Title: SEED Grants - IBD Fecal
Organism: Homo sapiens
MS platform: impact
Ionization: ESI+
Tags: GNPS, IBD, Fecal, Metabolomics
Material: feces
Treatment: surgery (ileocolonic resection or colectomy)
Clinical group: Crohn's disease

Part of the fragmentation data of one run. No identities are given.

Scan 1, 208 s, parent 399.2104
399.2102 100
396.2019 53
133.9714 51
396.7017 34
115.9621 27
349.1833 24
393.2113 21
247.9333 19
130.0642 18
374.6897 17

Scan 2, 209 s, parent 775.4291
775.4296 100
133.0860 3

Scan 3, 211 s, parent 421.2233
421.2240 100
418.7166 29
418.2146 27
419.2184 13
349.1884 9
393.2052 9
396.7040 9
396.2047 9
251.0803 8
405.2115 6
317.1573 6
305.1648 6
163.0297 5
374.1891 5

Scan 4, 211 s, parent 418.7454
233.0683 100
393.2069 99
361.1887 88
207.0528 86
405.2144 84
396.2010 77
277.0999 69
251.0789 62
180.1029 59
349.1836 55
308.1419 51

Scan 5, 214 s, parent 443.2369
443.2367 100
440.2265 47
440.7282 38
441.2343 14
207.0535 9
418.2118 8
393.2084 8
441.7294 7
277.0914 6
405.2137 6
349.1812 5
437.2412 5
365.1800 5
305.1633 4

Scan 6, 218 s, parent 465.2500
465.2497 100
462.2422 39
462.7414 26
463.2439 16
349.1873 5
393.2159 4
440.2295 4
418.2148 4
251.0764 4
405.2054 4
133.0851 3
440.7238 3
437.2376 3
463.7484 3

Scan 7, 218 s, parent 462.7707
440.2247 100
349.1863 63
437.2411 63
449.2365 61
89.0587 55
405.2097 46
440.7314 42
251.0779 37
305.1610 37
361.1852 35

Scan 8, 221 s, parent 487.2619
487.2630 100
484.2544 41
484.7564 29
485.2578 9
481.2636 5
437.2396 5
462.2368 5
393.2063 4
349.1800 4
462.7436 4
449.2317 3
305.1576 3
207.0550 3

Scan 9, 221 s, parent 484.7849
133.0865 100
462.2354 88
481.2643 66
349.1809 64
437.2414 62
405.2119 54
463.2339 54
299.1592 50
393.2105 48

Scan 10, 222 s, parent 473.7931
229.1552 100
120.0820 35
230.1564 24
219.1491 18
393.2102 17
437.2392 10
405.2119 6
183.1503 6
70.0675 6
305.1577 5
89.0616 5
133.0831 5
376.2194 5
72.0834 5

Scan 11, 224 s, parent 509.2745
509.2762 100
506.2667 32
506.7686 18
507.2676 12
484.2498 4
437.2391 4
349.1886 3
507.7676 3
481.2615 3
484.7483 3
89.0627 2
493.2628 2
361.1784 2
277.1035 2

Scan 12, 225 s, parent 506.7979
437.2404 100

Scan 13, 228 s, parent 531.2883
531.2907 100
528.2801 26
528.7830 11
529.2784 9
506.2700 6
349.1883 5
163.0253 5

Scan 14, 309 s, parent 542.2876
162.1125 100
381.1851 10
483.2115 10
163.1158 8
484.2194 5
339.1736 3
463.2244 3
501.1973 3

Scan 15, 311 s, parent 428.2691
355.2637 100
356.2665 25
411.2204 18
213.1638 7
199.1477 6
159.1168 6
245.1532 5
373.2761 5
227.1796 5
412.2218 5
393.2094 4
147.1162 4
145.1003 4
337.2530 4

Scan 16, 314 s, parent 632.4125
355.2634 100
465.2519 53
356.2666 30
466.2580 19
373.2737 17
447.2418 14
483.2582 10
374.2771 9
448.2444 6
484.2701 5
337.2515 5
431.2764 4
159.1171 4
467.2599 3

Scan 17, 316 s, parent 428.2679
355.2636 100
356.2660 25
199.1494 9
413.3046 9
159.1160 8
213.1628 8
245.1558 8
145.1004 7
411.2175 6
147.1187 5
337.2524 5
105.0691 5
247.1685 4
227.1839 4

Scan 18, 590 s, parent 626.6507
623.0325 100
624.0347 75
541.0069 15
542.0122 10
478.9966 9
625.0350 8
559.0187 6
190.9023 5
394.9696 5
540.0069 5
560.0219 4
413.9748 4
416.9628 3
477.9904 3

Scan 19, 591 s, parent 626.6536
623.0315 100
624.0352 65
541.0086 16
625.0376 9
190.9015 7
478.9981 7
559.0125 6
456.9874 5
542.0143 5
622.0328 5
540.0078 4
477.9989 4
415.9733 4
333.9491 3

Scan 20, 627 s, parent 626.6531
623.0327 100
624.0329 75
541.0061 19
190.9036 9
625.0347 8
542.0071 8
622.0315 6
559.0187 6
478.9914 5
415.9759 4
540.0096 4
331.9601 4
560.0238 3
393.9681 3
